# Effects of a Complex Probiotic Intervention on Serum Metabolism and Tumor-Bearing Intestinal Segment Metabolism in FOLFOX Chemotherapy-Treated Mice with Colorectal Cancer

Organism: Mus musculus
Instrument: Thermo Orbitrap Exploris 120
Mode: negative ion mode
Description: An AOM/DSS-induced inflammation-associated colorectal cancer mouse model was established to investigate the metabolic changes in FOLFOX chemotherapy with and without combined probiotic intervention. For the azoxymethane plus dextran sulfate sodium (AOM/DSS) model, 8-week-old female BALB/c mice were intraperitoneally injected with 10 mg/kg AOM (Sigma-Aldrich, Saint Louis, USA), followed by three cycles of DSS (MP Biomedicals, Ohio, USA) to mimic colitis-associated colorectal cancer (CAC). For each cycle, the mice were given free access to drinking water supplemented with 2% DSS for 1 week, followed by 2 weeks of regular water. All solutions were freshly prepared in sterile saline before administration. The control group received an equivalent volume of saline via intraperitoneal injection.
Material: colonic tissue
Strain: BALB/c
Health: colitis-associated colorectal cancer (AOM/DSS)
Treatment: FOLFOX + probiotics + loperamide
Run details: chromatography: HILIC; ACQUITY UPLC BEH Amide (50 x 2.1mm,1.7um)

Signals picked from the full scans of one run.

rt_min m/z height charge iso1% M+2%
3.42 566.468 3.0e5 - - -
3.42 540.911 2.8e5 - - -
3.42 810.881 2.7e5 - - -
3.42 558.452 2.1e5 - - -
3.42 652.436 2.0e5 - - -
3.42 675.895 2.0e5 - - -
3.42 475.948 1.9e5 - - -
3.42 507.925 1.7e5 - - -
3.42 100.985 1.6e5 - - -
3.42 145.970 1.6e5 - - -
3.42 593.893 1.4e5 - - -
3.42 487.928 1.3e5 - - -
3.43 121.029 8.7e5 - - -
3.43 249.996 2.8e5 - - -
3.43 826.910 2.0e5 - - -
3.43 746.908 1.7e5 - - -
3.43 640.947 1.5e5 - - -
3.43 693.926 1.4e5 - - -
3.43 631.431 1.4e5 - - -
3.43 635.960 1.3e5 - - -
3.43 259.129 1.3e5 - - -
3.43 758.890 1.3e5 - - -
3.43 705.417 1.3e5 - - -
3.44 671.931 3.2e5 - - -
3.44 232.093 2.9e5 - - -
3.44 202.083 2.7e5 - - -
3.44 227.066 2.5e5 - - -
3.44 705.910 1.5e5 2 43 -
3.44 573.954 1.3e5 - - -
3.44 626.936 1.3e5 - - -
3.45 101.980 5.0e5 - - -
3.45 764.936 1.5e5 - - -
3.45 647.940 1.4e5 - - -
3.45 241.093 1.4e5 - - -
3.45 225.098 1.3e5 - - -
3.45 126.904 1.1e5 - - -
3.45 846.939 1.1e5 - - -
3.46 156.027 6.5e5 - - -
3.46 341.107 3.8e5 - - -
3.46 594.958 1.4e5 - - -
